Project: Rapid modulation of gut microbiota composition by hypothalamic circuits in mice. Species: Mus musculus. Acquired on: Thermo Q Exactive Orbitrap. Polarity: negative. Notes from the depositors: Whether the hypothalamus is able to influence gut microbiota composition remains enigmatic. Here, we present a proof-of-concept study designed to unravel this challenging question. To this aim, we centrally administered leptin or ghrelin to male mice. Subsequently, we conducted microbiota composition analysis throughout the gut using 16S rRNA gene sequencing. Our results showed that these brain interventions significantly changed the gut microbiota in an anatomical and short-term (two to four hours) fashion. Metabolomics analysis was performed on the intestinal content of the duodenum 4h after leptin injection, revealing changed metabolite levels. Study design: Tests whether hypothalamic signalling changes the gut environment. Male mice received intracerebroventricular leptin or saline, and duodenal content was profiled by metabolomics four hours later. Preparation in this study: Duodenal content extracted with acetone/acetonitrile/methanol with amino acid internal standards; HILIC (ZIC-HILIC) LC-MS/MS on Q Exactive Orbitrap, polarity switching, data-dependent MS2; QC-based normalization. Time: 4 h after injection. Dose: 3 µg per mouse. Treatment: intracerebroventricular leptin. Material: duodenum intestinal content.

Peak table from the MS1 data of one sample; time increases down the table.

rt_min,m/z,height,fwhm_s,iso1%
10.56,605.294,2.1e5,13,-
10.56,315.168,2.0e5,13,-
10.56,80.966,1.8e5,38,-
10.56,144.925,1.4e5,19,-
10.56,100.947,1.3e5,19,-
10.56,173.083,8.2e4,25,-
10.56,116.930,7.8e4,19,-
10.56,163.041,7.7e4,95,-
10.56,100.934,7.4e4,16,-
10.56,217.066,7.3e4,19,-
10.56,131.073,6.4e4,147,-
10.56,235.926,6.3e4,19,-
10.56,174.078,5.6e4,29,-
10.56,201.089,5.0e4,32,-
10.56,308.125,4.5e4,32,-
10.56,243.062,4.3e4,83,-
10.56,73.971,4.1e4,16,-
10.56,165.032,4.0e4,35,-
10.56,450.286,3.7e4,32,-
10.56,227.104,3.5e4,25,-
10.61,230.115,7.4e5,13,-
10.61,258.146,6.3e5,19,-
10.61,219.015,6.0e5,57,-
10.61,155.000,5.9e5,19,-
10.61,197.067,3.8e5,38,-
10.61,137.106,2.9e5,35,-
10.61,172.026,2.5e5,29,-
10.61,277.086,2.0e5,13,-
10.61,147.031,1.9e5,44,-
10.61,188.057,1.8e5,25,-
10.61,279.233,1.8e5,188,-
10.61,125.001,1.8e5,19,-
10.61,239.078,1.7e5,22,-
10.61,176.040,1.6e5,25,-
10.61,181.073,1.5e5,19,-
10.61,460.241,1.4e5,13,-
10.61,190.052,1.4e5,41,-
10.61,442.231,1.2e5,16,-
10.61,327.168,1.1e5,13,-
10.61,126.906,1.0e5,10,-
10.61,88.989,1.0e5,89,-
10.61,514.268,1.0e5,25,-
10.61,187.073,9.0e4,44,-
10.61,176.094,8.6e4,29,-
10.61,206.046,8.5e4,32,-
10.61,80.917,8.3e4,35,-
10.61,159.031,8.1e4,63,-
10.61,290.114,7.9e4,13,-
10.61,289.068,7.8e4,108,-
10.61,138.021,7.7e4,188,-
10.61,163.062,7.4e4,29,-
10.61,173.058,7.2e4,29,-
10.61,159.067,6.8e4,38,-
10.61,221.031,6.7e4,19,-
10.61,210.078,6.4e4,57,-
10.61,223.047,5.9e4,79,-
10.61,216.125,5.6e4,25,-
10.61,281.249,5.5e4,63,-
10.61,295.228,5.2e4,70,-
10.61,135.046,5.2e4,29,-
10.61,109.042,4.5e4,38,-
10.61,189.041,4.4e4,35,-
10.61,186.024,3.5e4,22,-
10.67,116.073,8.4e5,32,-
10.67,151.027,5.0e5,92,-
10.67,146.047,4.8e5,25,-
10.67,151.062,3.2e5,38,-
10.67,154.016,2.7e5,22,-
10.67,303.233,2.5e5,98,-
10.67,172.099,2.3e5,25,-
10.67,190.055,2.0e5,22,-
10.67,158.083,1.9e5,73,-
10.67,162.024,1.1e5,32,-
10.67,192.068,1.1e5,51,-
10.67,91.016,1.1e5,60,-
10.67,157.038,9.7e4,57,-
10.67,224.130,8.1e4,19,-
10.67,88.005,8.1e4,93,-
10.67,218.031,7.0e4,25,-
10.67,188.094,6.2e4,48,-
10.67,172.063,4.7e4,25,-
10.67,200.094,4.3e4,38,-
10.72,128.956,8.5e5,13,-
10.72,120.929,6.7e5,13,-
10.72,203.104,4.3e5,13,-
10.72,218.104,4.0e5,25,14
10.72,163.026,3.5e5,41,-
10.72,286.853,2.4e5,10,-
10.72,202.893,1.9e5,10,-
10.72,145.951,1.9e5,16,-
10.72,222.027,1.7e5,25,-
10.72,128.953,1.4e5,13,-
10.72,122.087,1.3e5,25,-
10.72,178.052,1.3e5,29,-
10.72,375.276,1.2e5,125,-
10.72,180.017,1.2e5,51,-
10.72,187.098,1.2e5,51,-
10.72,327.233,1.2e5,86,-
10.72,423.275,8.3e4,234,-
10.72,88.041,7.2e4,16,-
